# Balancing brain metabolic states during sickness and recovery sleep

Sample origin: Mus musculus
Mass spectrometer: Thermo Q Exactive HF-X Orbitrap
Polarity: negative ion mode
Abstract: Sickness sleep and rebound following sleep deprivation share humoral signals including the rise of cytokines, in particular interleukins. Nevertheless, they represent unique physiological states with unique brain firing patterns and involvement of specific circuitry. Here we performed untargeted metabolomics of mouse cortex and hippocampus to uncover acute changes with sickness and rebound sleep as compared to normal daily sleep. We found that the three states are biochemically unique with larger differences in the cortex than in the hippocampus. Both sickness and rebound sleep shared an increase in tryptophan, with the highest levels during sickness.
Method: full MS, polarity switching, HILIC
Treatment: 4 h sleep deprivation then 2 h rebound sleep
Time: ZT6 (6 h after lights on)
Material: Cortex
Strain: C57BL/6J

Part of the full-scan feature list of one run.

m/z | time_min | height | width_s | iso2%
94.9904 | 12.83 | 4.5e6 | 6 | -
156.9424 | 12.85 | 4.9e5 | 21 | -
174.9698 | 12.85 | 3.1e5 | 17 | -
121.0294 | 12.87 | 4.0e6 | 6 | -
112.9372 | 12.87 | 5.2e5 | 4 | -
156.9484 | 12.89 | 1.1e6 | 6 | -
156.9506 | 12.89 | 4.1e5 | 8 | -
218.8984 | 12.89 | 3.3e5 | 17 | -
138.0195 | 12.92 | 3.5e6 | 9 | -
73.0294 | 12.92 | 1.9e6 | 11 | -
165.0408 | 12.92 | 4.1e5 | 64 | -
143.1076 | 12.94 | 3.2e6 | 12 | -
174.9752 | 12.94 | 1.6e6 | 11 | -
80.9746 | 12.94 | 3.4e5 | 17 | -
158.9503 | 12.96 | 7.6e5 | 135 | -
288.9011 | 12.96 | 3.7e5 | 16 | -
713.8396 | 12.96 | 3.0e5 | 12 | -
96.9695 | 12.98 | 2.3e6 | 24 | -
112.9372 | 12.98 | 1.2e6 | 10 | -
174.9522 | 13.02 | 1.7e6 | 30 | -
84.0090 | 13.02 | 1.5e6 | 10 | -
89.0244 | 13.02 | 1.0e6 | 21 | -
121.0294 | 13.04 | 4.3e6 | 16 | -
101.0607 | 13.06 | 4.5e6 | 17 | -
166.9936 | 13.06 | 1.2e6 | 16 | -
219.1753 | 13.07 | 3.4e6 | 12 | -
143.1076 | 13.07 | 3.4e6 | 15 | -
87.0451 | 13.07 | 3.0e6 | 7 | -
73.0294 | 13.07 | 1.9e6 | 12 | -
156.9422 | 13.07 | 5.4e5 | 28 | -
214.9366 | 13.09 | 1.8e6 | 7 | -
317.8739 | 13.09 | 1.5e6 | 9 | -
174.9386 | 13.09 | 9.2e5 | 19 | -
196.8948 | 13.09 | 3.8e5 | 226 | -
138.0196 | 13.11 | 3.6e6 | 12 | -
84.0090 | 13.11 | 1.8e6 | 11 | -
174.9753 | 13.11 | 1.5e6 | 6 | -
374.8661 | 13.11 | 7.9e5 | 131 | -
350.9092 | 13.11 | 4.7e5 | 47 | -
80.9746 | 13.11 | 4.3e5 | 171 | -
889.8035 | 13.11 | 3.9e5 | 36 | -
534.8706 | 13.11 | 3.9e5 | 89 | -
128.0353 | 13.13 | 4.3e6 | 8 | -
219.1754 | 13.13 | 3.6e6 | 9 | -
87.0451 | 13.15 | 3.3e6 | 8 | -
96.9695 | 13.15 | 2.2e6 | 11 | -
174.9761 | 13.17 | 1.3e6 | 9 | -
73.0294 | 13.19 | 2.0e6 | 6 | -
121.0294 | 13.20 | 4.3e6 | 8 | -
350.9082 | 13.20 | 4.8e5 | 30 | -
176.9607 | 13.22 | 2.6e6 | 10 | -
174.9379 | 13.22 | 1.6e6 | 21 | -
156.9306 | 13.22 | 4.6e5 | 15 | -
902.7585 | 13.22 | 4.1e5 | 73 | -
174.9702 | 13.22 | 3.2e5 | 12 | -
350.8678 | 13.22 | 3.2e5 | 21 | -
129.0920 | 13.26 | 2.6e6 | 4 | -
214.9366 | 13.26 | 1.7e6 | 10 | -
156.9427 | 13.26 | 5.0e5 | 12 | -
143.1076 | 13.28 | 3.3e6 | 4 | -
174.9433 | 13.28 | 4.1e5 | 18 | -
174.9681 | 13.28 | 3.0e5 | 19 | -
121.0294 | 13.30 | 4.2e6 | 8 | -
156.9302 | 13.30 | 4.7e5 | 4 | -
713.8399 | 13.30 | 3.1e5 | 17 | -
87.0451 | 13.32 | 3.1e6 | 12 | -
84.0090 | 13.32 | 1.8e6 | 6 | -
96.9600 | 13.32 | 4.8e5 | 22 | -
174.9524 | 13.34 | 1.6e6 | 20 | -
101.0607 | 13.35 | 4.2e6 | 7 | -
96.9695 | 13.35 | 2.3e6 | 8 | -
397.8401 | 13.35 | 3.3e5 | 10 | -
93.0345 | 13.37 | 4.3e6 | 20 | -
219.1753 | 13.37 | 3.5e6 | 9 | -
143.1076 | 13.37 | 3.4e6 | 6 | -
84.0090 | 13.37 | 1.9e6 | 4 | -
174.9748 | 13.37 | 1.5e6 | 10 | -
94.9903 | 13.39 | 3.6e6 | 3 | -
101.0607 | 13.41 | 4.4e6 | 4 | -
84.0090 | 13.41 | 1.7e6 | 8 | -
350.9735 | 13.41 | 3.1e5 | 17 | -
143.1076 | 13.43 | 3.4e6 | 7 | -
214.9366 | 13.43 | 1.8e6 | 17 | -
174.9524 | 13.43 | 1.4e6 | 27 | -
166.9936 | 13.43 | 1.4e6 | 37 | -
94.9902 | 13.45 | 3.9e6 | 6 | -
73.0294 | 13.45 | 2.0e6 | 16 | -
219.1753 | 13.47 | 3.3e6 | 6 | -
138.0195 | 13.49 | 3.9e6 | 12 | -
176.9606 | 13.49 | 2.4e6 | 10 | -
96.9695 | 13.50 | 2.1e6 | 34 | -
174.9378 | 13.50 | 1.4e6 | 15 | -
156.9304 | 13.50 | 4.6e5 | 11 | -
145.0982 | 13.50 | 4.4e5 | 11 | -
219.1754 | 13.52 | 3.4e6 | 24 | -
129.0920 | 13.52 | 2.7e6 | 11 | -
89.0244 | 13.52 | 1.1e6 | 26 | -
156.9478 | 13.52 | 1.1e6 | 3 | -
121.0294 | 13.60 | 4.2e6 | 17 | -
138.0196 | 13.60 | 3.6e6 | 4 | -
176.9607 | 13.60 | 2.1e6 | 11 | -
73.0294 | 13.60 | 1.9e6 | 15 | -
156.9293 | 13.60 | 3.1e5 | 7 | -
94.9903 | 13.62 | 3.9e6 | 18 | -
143.1077 | 13.62 | 3.4e6 | 16 | -
118.9421 | 13.62 | 2.0e6 | 3 | -
101.0607 | 13.65 | 4.5e6 | 22 | -
138.0196 | 13.65 | 3.8e6 | 7 | -
112.0515 | 13.65 | 1.1e6 | 80 | -
174.9621 | 13.65 | 1.1e6 | 27 | -
121.0294 | 13.71 | 4.2e6 | 11 | -
174.9523 | 13.71 | 1.5e6 | 18 | -
414.8557 | 13.71 | 1.4e6 | 12 | -
478.7907 | 13.71 | 7.7e5 | 7 | -
512.8326 | 13.71 | 5.3e5 | 15 | -
174.9429 | 13.71 | 3.2e5 | 13 | -
129.0920 | 13.73 | 2.7e6 | 11 | -
165.0408 | 13.73 | 4.1e5 | 372 | -
238.8974 | 13.75 | 5.4e5 | 13 | -
138.0196 | 13.77 | 3.7e6 | 4 | -
209.8933 | 13.77 | 3.5e5 | 10 | -
398.8243 | 13.78 | 3.7e6 | 10 | -
176.9607 | 13.78 | 2.0e6 | 7 | -
73.0294 | 13.78 | 2.0e6 | 4 | -
198.9085 | 13.78 | 8.4e5 | 10 | -
174.9378 | 13.80 | 1.2e6 | 21 | -
156.9477 | 13.80 | 1.0e6 | 4 | -
94.9901 | 13.82 | 3.0e6 | 6 | -
156.9301 | 13.82 | 3.6e5 | 21 | -
174.9692 | 13.82 | 3.5e5 | 19 | -
121.0294 | 13.84 | 4.2e6 | 9 | -
87.0451 | 13.84 | 3.1e6 | 10 | -
79.7155 | 13.84 | 3.1e5 | 9 | -
129.0920 | 13.86 | 2.6e6 | 17 | -
176.9607 | 13.86 | 2.2e6 | 7 | -
494.8222 | 13.86 | 1.8e6 | 10 | -
173.1044 | 13.86 | 1.6e6 | 4 | -
670.7870 | 13.86 | 1.2e6 | 9 | -
516.8039 | 13.86 | 3.3e5 | 11 | -
178.9152 | 13.86 | 3.3e5 | 10 | -
214.9366 | 13.88 | 1.5e6 | 12 | -
183.1125 | 13.88 | 1.2e6 | 6 | -
174.9434 | 13.90 | 2.9e5 | 34 | -
173.1044 | 13.93 | 2.2e6 | 4 | -
115.0763 | 13.95 | 4.5e6 | 7 | -
156.9619 | 13.95 | 3.9e5 | 8 | -
350.9079 | 13.95 | 3.8e5 | 16 | -
183.1126 | 13.97 | 1.9e6 | 11 | -
214.9366 | 13.97 | 1.6e6 | 30 | -
174.9519 | 13.97 | 1.5e6 | 19 | -
174.9752 | 13.97 | 1.3e6 | 10 | -
115.0399 | 13.97 | 1.2e6 | 223 | -
131.0825 | 13.97 | 4.2e5 | 12 | -
156.9424 | 13.97 | 4.0e5 | 31 | -
176.9607 | 13.99 | 2.2e6 | 10 | -
84.0090 | 14.01 | 1.7e6 | 11 | -
101.0607 | 14.03 | 4.3e6 | 13 | -
89.0244 | 14.03 | 1.0e6 | 34 | -
73.0294 | 14.05 | 2.0e6 | 9 | -
112.0515 | 14.05 | 1.1e6 | 17 | -
94.9903 | 14.08 | 3.7e6 | 30 | -
219.1754 | 14.08 | 3.5e6 | 18 | -
157.1233 | 14.10 | 4.6e6 | 17 | -
166.9936 | 14.10 | 1.3e6 | 18 | -
74.9907 | 14.10 | 3.1e5 | 126 | -
128.0352 | 14.12 | 4.5e6 | 12 | -
174.9523 | 14.12 | 1.5e6 | 24 | -
158.9253 | 14.12 | 9.8e5 | 25 | -
116.9284 | 14.12 | 6.6e5 | 145 | -
156.9430 | 14.14 | 3.3e5 | 15 | -
890.7872 | 14.14 | 3.1e5 | 12 | -
121.0294 | 14.16 | 4.5e6 | 18 | -
174.9744 | 14.16 | 1.1e6 | 4 | -
138.0196 | 14.22 | 3.8e6 | 15 | -
151.0400 | 14.22 | 7.9e5 | 385 | -
157.1233 | 14.23 | 4.6e6 | 18 | -
101.0607 | 14.23 | 4.3e6 | 10 | -
143.1076 | 14.23 | 3.6e6 | 6 | -
129.0920 | 14.23 | 2.7e6 | 11 | -
726.7949 | 14.23 | 2.4e6 | 106 | -
96.9695 | 14.23 | 2.1e6 | 19 | -
73.0294 | 14.23 | 1.9e6 | 8 | -
93.0013 | 14.23 | 9.8e5 | 169 | -
93.0345 | 14.25 | 4.2e6 | 81 | -
87.0451 | 14.25 | 3.4e6 | 21 | -
392.8769 | 14.25 | 1.4e6 | 217 | -
550.8306 | 14.25 | 8.4e5 | 116 | -
174.9524 | 14.27 | 1.2e6 | 19 | -
174.9382 | 14.27 | 1.2e6 | 10 | -
138.0196 | 14.29 | 3.6e6 | 7 | -
78.9590 | 14.31 | 4.4e6 | 6 | -
143.1077 | 14.31 | 3.2e6 | 7 | -
156.9294 | 14.35 | 3.4e5 | 8 | -
174.9748 | 14.37 | 1.3e6 | 6 | -
101.0607 | 14.38 | 4.4e6 | 11 | -
78.9590 | 14.38 | 4.2e6 | 11 | -
158.1266 | 14.38 | 5.4e5 | 351 | -
889.8041 | 14.38 | 3.1e5 | 73 | -
176.9607 | 14.40 | 2.3e6 | 20 | -
174.9759 | 14.42 | 1.2e6 | 6 | -
138.0196 | 14.44 | 3.8e6 | 9 | -
196.9385 | 14.44 | 1.3e6 | 150 | -
156.9422 | 14.44 | 4.4e5 | 9 | -
174.9379 | 14.46 | 1.2e6 | 11 | -
790.8321 | 14.46 | 5.5e5 | 87 | -
174.9695 | 14.46 | 3.6e5 | 7 | -
238.8917 | 14.48 | 3.7e6 | 55 | -
73.0294 | 14.48 | 2.1e6 | 11 | -
350.9078 | 14.48 | 4.3e5 | 42 | -
157.1233 | 14.50 | 4.5e6 | 12 | -
219.1754 | 14.50 | 3.3e6 | 64 | -
129.0920 | 14.50 | 2.7e6 | 11 | -
174.9520 | 14.50 | 1.5e6 | 26 | -
101.0607 | 14.52 | 4.2e6 | 7 | -
174.9748 | 14.52 | 1.2e6 | 6 | -
902.7582 | 14.52 | 3.4e5 | 39 | -
138.0196 | 14.53 | 3.9e6 | 8 | -
143.1077 | 14.53 | 3.5e6 | 8 | -
89.0244 | 14.53 | 1.0e6 | 10 | -
174.9761 | 14.57 | 9.7e5 | 6 | -
96.9695 | 14.59 | 2.1e6 | 6 | -
84.0090 | 14.59 | 1.6e6 | 7 | -
93.0013 | 14.59 | 1.0e6 | 40 | -
112.0516 | 14.63 | 1.1e6 | 34 | -
84.0090 | 14.67 | 1.7e6 | 6 | -
174.9748 | 14.67 | 1.2e6 | 7 | -
89.0244 | 14.67 | 1.1e6 | 16 | -
115.0400 | 14.67 | 9.3e5 | 115 | -
174.9365 | 14.67 | 7.9e5 | 8 | -
129.0920 | 14.68 | 2.5e6 | 10 | -
96.9600 | 14.70 | 4.2e5 | 72 | -
276.8802 | 14.72 | 3.3e5 | 123 | -
234.9358 | 14.74 | 6.4e5 | 64 | -
121.0294 | 14.76 | 4.4e6 | 36 | -
101.0607 | 14.76 | 4.4e6 | 16 | -
129.0920 | 14.76 | 2.7e6 | 18 | -
84.0090 | 14.76 | 1.6e6 | 8 | -
174.9379 | 14.76 | 1.2e6 | 7 | -
156.9298 | 14.76 | 3.6e5 | 8 | -
174.9437 | 14.76 | 2.9e5 | 26 | -
87.0451 | 14.78 | 3.2e6 | 18 | -
966.7967 | 14.80 | 3.8e5 | 76 | -
176.9607 | 14.82 | 2.2e6 | 25 | -
166.9936 | 14.82 | 1.2e6 | 4 | -
87.7320 | 14.82 | 3.8e5 | 61 | -
143.1076 | 14.83 | 3.4e6 | 11 | -
174.9756 | 14.83 | 1.1e6 | 16 | -
174.9622 | 14.83 | 7.8e5 | 22 | -
174.9629 | 14.83 | 6.2e5 | 7 | -
156.9625 | 14.85 | 3.7e5 | 7 | -
87.0451 | 14.87 | 3.1e6 | 7 | -
84.0090 | 14.87 | 1.5e6 | 11 | -
89.0244 | 14.87 | 9.8e5 | 17 | -
138.0196 | 14.89 | 3.9e6 | 21 | -
350.9080 | 14.89 | 4.0e5 | 34 | -
156.9306 | 14.89 | 3.8e5 | 8 | -
78.9590 | 14.93 | 4.3e6 | 6 | -
101.0607 | 14.93 | 4.3e6 | 9 | -
176.9607 | 14.95 | 2.1e6 | 6 | -
73.0294 | 14.95 | 1.9e6 | 6 | -
96.9695 | 14.96 | 2.1e6 | 16 | -
174.9747 | 14.96 | 1.1e6 | 7 | -
156.9614 | 14.96 | 3.4e5 | 7 | -
87.0451 | 14.98 | 3.3e6 | 9 | -
143.1076 | 15.00 | 3.5e6 | 17 | -
171.1393 | 15.00 | 1.6e6 | 7 | -
129.0921 | 15.02 | 2.3e6 | 6 | -
96.9695 | 15.02 | 2.0e6 | 11 | -
84.0090 | 15.02 | 1.6e6 | 13 | -
121.0294 | 15.06 | 4.4e6 | 9 | -
93.0345 | 15.06 | 4.1e6 | 15 | -
171.1390 | 15.06 | 1.7e6 | 20 | -
174.9374 | 15.06 | 1.1e6 | 5 | -
128.0352 | 15.08 | 4.0e6 | 20 | -
78.9590 | 15.10 | 3.7e6 | 6 | -
174.9751 | 15.10 | 1.0e6 | 16 | -
156.9622 | 15.10 | 3.2e5 | 21 | -
89.0243 | 15.13 | 1.0e6 | 8 | -
174.9386 | 15.13 | 9.8e5 | 12 | -
166.9936 | 15.15 | 1.3e6 | 29 | -
174.9736 | 15.15 | 5.0e5 | 6 | -
350.9079 | 15.15 | 3.8e5 | 11 | -
121.0294 | 15.17 | 4.3e6 | 7 | -
112.0515 | 15.17 | 1.1e6 | 13 | -
174.9495 | 15.17 | 3.0e5 | 8 | -
93.0345 | 15.25 | 4.3e6 | 4 | -
78.9590 | 15.25 | 3.8e6 | 12 | -
73.0294 | 15.25 | 2.2e6 | 17 | -
96.9695 | 15.25 | 2.0e6 | 9 | -
156.9307 | 15.25 | 3.1e5 | 6 | -
174.9382 | 15.26 | 9.8e5 | 6 | -
138.0195 | 15.28 | 3.8e6 | 8 | -
174.9520 | 15.28 | 1.2e6 | 9 | -
174.9529 | 15.28 | 1.1e6 | 8 | -
94.9806 | 15.30 | 4.4e6 | 8 | -
156.9430 | 15.30 | 3.3e5 | 5 | -
93.0345 | 15.32 | 4.5e6 | 20 | -
143.1076 | 15.32 | 3.3e6 | 8 | -
121.0294 | 15.34 | 4.4e6 | 15 | -
73.0294 | 15.34 | 2.0e6 | 8 | -
84.0090 | 15.34 | 1.6e6 | 34 | -
166.9936 | 15.40 | 1.3e6 | 6 | -
73.0294 | 15.41 | 1.8e6 | 4 | -
174.9752 | 15.41 | 1.0e6 | 8 | -
212.9125 | 15.41 | 2.9e5 | 97 | -
101.0607 | 15.43 | 4.4e6 | 19 | -
78.9590 | 15.43 | 3.7e6 | 9 | -
89.0244 | 15.43 | 1.0e6 | 24 | -
219.1753 | 15.45 | 3.4e6 | 9 | -
196.9385 | 15.45 | 1.5e6 | 57 | -
174.9520 | 15.45 | 1.3e6 | 6 | -
138.0196 | 15.47 | 3.9e6 | 15 | -
129.0920 | 15.47 | 2.6e6 | 18 | -
174.9384 | 15.47 | 1.0e6 | 6 | -
350.9084 | 15.47 | 3.5e5 | 24 | -
87.0451 | 15.49 | 3.4e6 | 45 | -
166.9936 | 15.49 | 1.4e6 | 6 | -
128.0353 | 15.51 | 3.8e6 | 4 | -
78.9590 | 15.51 | 3.7e6 | 9 | -
115.0764 | 15.55 | 4.6e6 | 11 | -
121.0294 | 15.55 | 4.3e6 | 8 | -
219.1754 | 15.55 | 3.1e6 | 9 | -
116.9284 | 15.55 | 8.1e5 | 87 | -
101.0607 | 15.56 | 4.2e6 | 8 | -
143.1077 | 15.56 | 3.3e6 | 15 | -
256.8714 | 15.56 | 6.1e5 | 240 | -
156.9421 | 15.56 | 3.8e5 | 21 | -
244.9081 | 15.56 | 3.1e5 | 230 | -
129.0920 | 15.58 | 2.4e6 | 8 | -
96.9695 | 15.58 | 2.0e6 | 17 | -
135.9450 | 15.58 | 3.4e5 | 42 | -
156.9499 | 15.58 | 3.2e5 | 23 | -
196.9386 | 15.60 | 1.7e6 | 9 | -
176.9606 | 15.62 | 1.9e6 | 7 | -
128.0353 | 15.64 | 3.7e6 | 10 | -
174.9751 | 15.64 | 9.9e5 | 20 | -
174.9388 | 15.66 | 8.8e5 | 6 | -
174.9634 | 15.66 | 4.0e5 | 11 | -
801.8228 | 15.66 | 3.1e5 | 23 | -
157.1233 | 15.68 | 4.5e6 | 10 | -
78.9590 | 15.68 | 3.8e6 | 20 | -
128.0352 | 15.68 | 3.7e6 | 42 | -
73.0294 | 15.68 | 2.0e6 | 17 | -
171.1390 | 15.68 | 1.7e6 | 36 | -
101.0607 | 15.70 | 4.6e6 | 8 | -
93.0345 | 15.70 | 4.1e6 | 8 | -
138.0196 | 15.70 | 3.9e6 | 42 | -
219.1754 | 15.70 | 3.4e6 | 54 | -
129.0920 | 15.70 | 2.6e6 | 55 | -
96.9695 | 15.70 | 2.0e6 | 34 | -
176.9607 | 15.70 | 1.8e6 | 18 | -
174.9520 | 15.70 | 1.3e6 | 15 | -
93.0013 | 15.70 | 1.0e6 | 47 | -
252.9340 | 15.70 | 4.4e5 | 201 | -
900.7961 | 15.70 | 2.9e5 | 7 | -
166.9936 | 15.71 | 1.4e6 | 26 | -
724.8324 | 15.71 | 7.7e5 | 9 | -
106.0410 | 15.71 | 5.6e5 | 8 | -
713.8407 | 15.71 | 3.3e5 | 7 | -
109.0406 | 15.71 | 2.8e5 | 6 | -
548.8668 | 15.73 | 3.6e6 | 10 | 4
174.9524 | 15.73 | 1.1e6 | 15 | -
636.8492 | 15.73 | 4.3e5 | 7 | -
746.8144 | 15.75 | 7.0e5 | 7 | -
394.8844 | 15.77 | 4.2e6 | 7 | -
570.8488 | 15.77 | 2.5e6 | 6 | -
234.9234 | 15.77 | 8.8e5 | 124 | -
768.7959 | 15.77 | 6.1e5 | 5 | -
647.8403 | 15.77 | 3.8e5 | 7 | -
669.8227 | 15.77 | 3.7e5 | 5 | -
658.8318 | 15.77 | 3.1e5 | 5 | -
757.8046 | 15.77 | 3.0e5 | 5 | -
258.9130 | 15.79 | 3.6e6 | 5 | -
592.8308 | 15.79 | 1.9e6 | 6 | -
614.8130 | 15.79 | 1.6e6 | 6 | -
162.9600 | 15.79 | 1.2e6 | 3 | -
790.7779 | 15.79 | 4.3e5 | 5 | -
174.9364 | 15.79 | 3.9e5 | 11 | -
691.8045 | 15.79 | 3.5e5 | 5 | -
416.8666 | 15.81 | 3.7e6 | 7 | -
636.7952 | 15.81 | 1.2e6 | 7 | -
427.8576 | 15.81 | 7.7e5 | 6 | -
559.8041 | 15.81 | 5.4e5 | 5 | -
647.7864 | 15.81 | 3.6e5 | 5 | -
438.8485 | 15.83 | 2.6e6 | 7 | -
460.8306 | 15.83 | 1.8e6 | 7 | -
680.7587 | 15.83 | 7.8e5 | 6 | -
359.8718 | 15.83 | 6.3e5 | 6 | -
500.8230 | 15.83 | 6.2e5 | 7 | -
482.8124 | 15.83 | 5.6e5 | 6 | -
471.8217 | 15.83 | 5.6e5 | 6 | -
291.8990 | 15.83 | 5.5e5 | 8 | -
478.8408 | 15.83 | 5.4e5 | 8 | -
548.8130 | 15.83 | 5.2e5 | 6 | -
570.7946 | 15.83 | 4.8e5 | 6 | -
702.7416 | 15.83 | 4.4e5 | 5 | -
328.8843 | 15.83 | 4.0e5 | 6 | -
350.8662 | 15.83 | 3.6e5 | 6 | -
669.7685 | 15.83 | 3.4e5 | 5 | -
339.8754 | 15.83 | 3.3e5 | 7 | -
